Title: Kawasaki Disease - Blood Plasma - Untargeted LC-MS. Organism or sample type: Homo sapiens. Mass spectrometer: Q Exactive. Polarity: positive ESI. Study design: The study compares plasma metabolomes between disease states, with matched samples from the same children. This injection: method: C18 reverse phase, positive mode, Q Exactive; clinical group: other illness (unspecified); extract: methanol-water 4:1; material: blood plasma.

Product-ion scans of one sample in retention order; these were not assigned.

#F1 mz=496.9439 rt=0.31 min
{"ions": [[80.948, 0.07], [106.034, 0.05], [128.059, 0.04], [135.003, 0.08], [136.092, 0.05], [150.977, 0.12], [178.886, 0.05], [196.131, 0.05], [403.008, 1.00], [460.965, 0.23]]}

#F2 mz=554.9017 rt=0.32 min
{"ions": [[52.951, 0.05], [91.034, 0.06], [96.922, 0.07], [375.009, 1.00], [403.008, 0.19], [460.965, 0.14], [493.418, 0.07], [509.925, 0.06], [520.367, 0.06]]}

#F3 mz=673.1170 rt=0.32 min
{"ions": [[60.003, 0.02], [72.081, 0.03], [74.053, 0.02], [138.053, 0.03], [182.043, 0.04], [199.992, 0.06], [203.077, 0.04], [204.024, 0.06], [221.089, 0.03], [247.067, 0.03], [279.057, 0.04], [315.081, 0.74], [337.025, 0.06], [337.063, 1.00], [359.044, 0.04], [381.027, 0.44], [488.040, 0.04], [542.594, 0.03], [673.112, 0.06]]}

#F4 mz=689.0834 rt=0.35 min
{"ions": [[127.115, 0.04], [202.042, 0.04], [282.876, 0.05], [315.045, 0.09], [315.080, 1.00], [349.967, 0.05], [353.036, 0.19], [396.993, 0.12], [539.989, 0.06]]}

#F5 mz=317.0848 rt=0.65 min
{"ions": [[51.032, 0.03], [98.057, 0.04], [157.827, 0.04], [231.056, 0.11], [272.855, 0.04], [289.061, 0.16], [317.087, 1.00]]}

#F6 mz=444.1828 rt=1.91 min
{"ions": [[126.128, 1.00], [127.131, 0.65], [128.135, 0.02], [378.187, 0.05], [379.184, 0.05], [380.185, 0.46], [444.182, 0.05]]}

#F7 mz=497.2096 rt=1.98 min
{"ions": [[55.950, 0.02], [60.960, 0.02], [82.065, 0.04], [124.112, 0.63], [182.154, 0.25], [224.071, 0.03], [252.064, 0.03], [287.152, 0.03], [375.169, 1.00], [433.207, 0.10], [439.165, 0.12]]}

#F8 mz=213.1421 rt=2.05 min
{"ions": [[56.056, 0.04], [59.015, 0.05], [84.076, 0.05], [129.048, 0.26], [145.043, 0.31], [195.132, 0.20], [197.111, 0.10], [213.142, 1.00]]}

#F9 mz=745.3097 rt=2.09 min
{"ions": [[59.929, 0.05], [77.940, 0.07], [109.962, 0.06], [126.128, 0.37], [182.016, 0.07], [321.131, 1.00], [411.192, 0.52], [447.172, 0.44], [447.227, 0.09], [529.421, 0.08], [555.205, 0.07]]}

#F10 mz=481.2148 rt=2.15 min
{"ions": [[82.065, 0.03], [124.112, 0.53], [182.154, 1.00], [297.181, 0.03], [375.169, 0.04], [387.196, 0.10], [423.172, 0.46], [433.212, 0.04], [481.214, 0.27]]}

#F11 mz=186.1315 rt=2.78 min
{"ions": [[51.895, 0.05], [56.965, 0.09], [61.011, 0.40], [75.026, 0.17], [77.005, 0.15], [79.021, 0.66], [84.960, 0.20], [93.037, 0.49], [95.016, 0.29], [98.987, 0.09], [116.997, 0.06], [130.034, 0.12], [139.039, 0.25], [145.104, 0.23], [163.003, 0.09], [163.115, 1.00], [166.026, 0.10], [175.032, 0.41]]}

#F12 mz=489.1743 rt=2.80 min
{"ions": [[52.070, 0.05], [56.965, 0.10], [136.922, 0.11], [154.932, 0.24], [172.943, 0.49], [190.954, 0.22], [195.960, 0.22], [213.969, 0.17], [250.940, 0.07], [327.163, 0.18], [345.174, 0.14], [363.183, 0.08], [407.121, 0.21], [425.130, 0.44], [443.142, 1.00]]}

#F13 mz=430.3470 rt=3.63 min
{"ions": [[111.080, 0.02], [119.085, 0.02], [145.101, 0.03], [185.132, 0.02], [199.148, 0.03], [209.132, 0.02], [217.189, 0.05], [227.144, 0.04], [230.200, 0.03], [231.205, 0.04], [245.154, 0.06], [245.219, 0.02], [323.268, 0.03], [341.278, 0.08], [358.283, 0.32], [359.289, 1.00], [377.299, 0.42]]}

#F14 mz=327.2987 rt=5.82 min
{"ions": [[95.016, 0.12], [231.205, 0.09], [327.298, 1.00]]}

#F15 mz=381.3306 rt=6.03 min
{"ions": [[89.070, 0.05], [129.048, 0.18], [145.043, 0.25], [381.331, 1.00]]}

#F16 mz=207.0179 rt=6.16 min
{"ions": [[109.102, 0.02], [113.036, 0.02], [115.964, 1.00], [116.972, 0.05], [121.065, 0.02], [124.087, 0.08], [133.975, 0.33], [142.975, 0.03], [148.087, 0.02], [156.990, 0.03], [165.991, 0.11], [166.098, 0.04], [184.001, 0.14]]}

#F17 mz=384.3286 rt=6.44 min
{"ions": [[90.932, 0.06], [92.053, 0.11], [95.086, 0.07], [146.901, 0.06], [153.030, 0.07], [338.341, 0.11], [384.330, 1.00]]}
